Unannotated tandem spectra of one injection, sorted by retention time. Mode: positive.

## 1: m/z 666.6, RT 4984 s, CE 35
648.0;100
612.6;98
650.8;73
589.2;72
649.2;65
611.5;64
539.7;54
620.4;51
630.1;47
610.1;45
606.5;44
479.0;42
283.4;41
621.3;40
343.1;37
666.5;35
625.1;35
362.7;34

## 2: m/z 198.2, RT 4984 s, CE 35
82.9;100
96.9;95
107.0;49
68.9;48
80.9;48
120.9;47
111.0;45
95.0;44
92.9;39
128.1;33
114.0;32
99.9;31
71.9;26
85.9;24
78.9;23
180.1;23
163.1;23
124.9;21

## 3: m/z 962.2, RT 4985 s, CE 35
902.5;100
450.1;84
769.2;59
918.8;55
946.6;55
901.9;46
862.3;42
943.2;36
789.8;34
933.2;20
591.7;18
405.3;17
323.4;14
880.0;12

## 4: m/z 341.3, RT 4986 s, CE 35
325.2;100
307.2;9

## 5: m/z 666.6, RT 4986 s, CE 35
648.1;100
649.8;98
630.4;81
578.5;80
649.0;65
351.2;59
511.4;48
515.4;44
541.2;36
640.8;35
603.3;35
613.3;34
325.4;34
253.9;33
666.6;29
339.0;28
462.1;27
517.9;26

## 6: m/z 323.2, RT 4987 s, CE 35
268.1;100
305.1;40
247.2;10
245.1;9
287.2;9
183.0;7
277.2;7
196.8;7
169.0;7
147.0;7
134.9;6
137.0;6
295.2;6
323.1;5
221.1;5
227.1;5
265.1;5
263.2;5

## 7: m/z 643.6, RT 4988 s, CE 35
625.3;100
335.5;54
355.1;26
607.0;23
483.4;22
245.1;21
608.5;20
508.4;19
407.3;19
336.2;18
628.3;18
411.1;17
602.0;15
426.3;15
556.1;15
620.3;15
473.1;14
283.3;13

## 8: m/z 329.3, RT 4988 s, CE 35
311.1;100
252.9;9
288.0;9
297.1;8
255.3;8
250.7;7
269.0;7
283.2;5
215.0;5
273.0;5
174.8;4
142.8;3
229.1;3

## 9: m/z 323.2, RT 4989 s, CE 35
268.2;100
305.1;46
247.2;12
263.1;9
277.1;9
197.0;8
287.2;8
267.4;8
169.0;8
120.9;8
183.1;7
308.2;6
142.8;6
149.0;6
135.0;6
157.0;5
147.0;5
281.2;5

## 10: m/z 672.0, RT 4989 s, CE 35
653.5;100
671.6;83
455.2;52
612.9;39
625.4;39
589.8;36
655.6;26
450.9;25
627.4;24
635.4;24
426.0;23
583.9;23
453.2;22
329.3;22
355.2;20
567.4;18
405.4;18
529.0;18

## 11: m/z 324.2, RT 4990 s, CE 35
268.1;100

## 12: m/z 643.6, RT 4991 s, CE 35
335.3;100
625.5;78
612.6;52
626.1;42
336.1;34
583.7;32
297.0;23
554.6;21
361.2;20
279.6;20
301.3;19
379.7;17
244.2;16
633.8;15
595.0;15
365.2;15
351.4;15
423.4;15

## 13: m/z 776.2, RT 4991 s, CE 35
281.2;100
740.8;89
740.1;69
503.1;66
429.2;34
757.9;30
741.5;28
579.4;27
459.4;25
689.3;22
298.9;22
355.2;21
266.6;20
724.1;18
463.5;18
370.7;18
617.7;18
445.0;17

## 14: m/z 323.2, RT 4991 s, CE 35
268.2;100
305.2;45
245.3;11
287.2;11
183.0;9
108.9;9
247.2;7
121.1;7
308.2;7
267.5;6
180.9;6
135.0;6
197.0;6
277.1;6
149.0;6
282.1;6
169.1;5
265.1;5

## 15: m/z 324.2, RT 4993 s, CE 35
268.2;100
212.0;3

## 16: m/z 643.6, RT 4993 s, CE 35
625.4;100
335.3;89
628.3;84
336.4;50
626.0;42
615.4;40
539.3;35
320.6;27
607.0;26
367.1;25
597.7;23
548.0;22
597.0;22
447.1;21
626.9;21
283.8;20
317.3;20
281.1;19

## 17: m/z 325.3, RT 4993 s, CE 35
269.1;100
307.2;46
268.2;30
247.1;15
171.0;6
123.1;3
297.0;3
185.1;3
279.2;3

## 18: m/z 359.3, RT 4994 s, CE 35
341.2;100
251.3;16
340.6;12
265.2;11
323.1;9
349.9;6
247.2;4
303.0;4
250.6;3
296.2;3

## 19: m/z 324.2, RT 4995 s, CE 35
268.1;100
212.1;4

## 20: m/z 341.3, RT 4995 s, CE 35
324.3;100
323.3;4
293.1;4
306.2;4
248.3;3

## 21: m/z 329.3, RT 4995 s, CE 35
311.2;100
250.7;14
252.9;9
249.2;8
215.0;6
293.2;6
199.0;5
255.2;5
228.8;4
157.1;4
283.3;4
297.2;4
136.9;3
329.3;3
308.9;3
227.1;3

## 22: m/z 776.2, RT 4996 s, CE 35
740.3;100
429.1;99
281.0;97
775.9;87
502.9;85
371.0;69
741.0;57
445.1;49
414.9;47
767.5;37
380.9;33
488.4;32
758.2;30
341.1;29
715.5;28
748.4;27
587.2;25
612.5;25

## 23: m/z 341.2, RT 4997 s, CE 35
324.2;100
248.1;3

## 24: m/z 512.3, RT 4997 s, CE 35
494.5;100
495.3;76
493.8;48
445.2;45
266.3;35
467.3;33
477.1;32
465.5;26
440.8;26
453.3;25
476.1;24
371.5;24
339.0;23
244.6;23
283.4;23
327.2;21
479.3;20
168.9;20

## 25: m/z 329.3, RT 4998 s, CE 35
311.1;100
253.0;10
250.5;8
297.3;6
283.2;6
293.3;5
255.1;5
229.2;4
215.2;4
175.0;4
301.2;4
312.2;4
187.2;4
300.4;4
320.3;4
287.9;3
268.6;3
249.3;3

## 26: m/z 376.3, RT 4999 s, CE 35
341.3;100
358.2;76
359.0;35
305.4;26
327.3;20
340.4;15
338.8;14
333.5;12
308.4;8
335.2;8
309.1;8
287.1;8
367.4;8
359.7;7
169.1;7
252.7;7
259.1;6
319.4;6

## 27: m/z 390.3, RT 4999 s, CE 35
341.2;100
359.1;7
372.2;3

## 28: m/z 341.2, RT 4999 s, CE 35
324.2;100
248.2;3

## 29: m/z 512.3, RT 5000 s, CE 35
494.2;100
495.1;65
356.0;25
285.3;16
463.2;16
474.0;14
358.9;13
368.1;12
297.2;11
238.2;11
218.9;10
456.4;10
366.0;10
390.2;10
241.0;10
433.7;9
484.4;9
267.1;9

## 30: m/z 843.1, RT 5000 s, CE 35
824.1;100
820.6;63
826.1;36
479.0;32
309.5;27
359.3;22
807.2;21
313.0;20
716.8;20
828.3;19
306.8;19
531.3;19
473.3;16
364.2;10
797.2;10
464.5;9
269.2;8
489.3;5

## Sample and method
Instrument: LTQ-FT (Thermo Fisher Scientific)
Sample: blank or medium control
Data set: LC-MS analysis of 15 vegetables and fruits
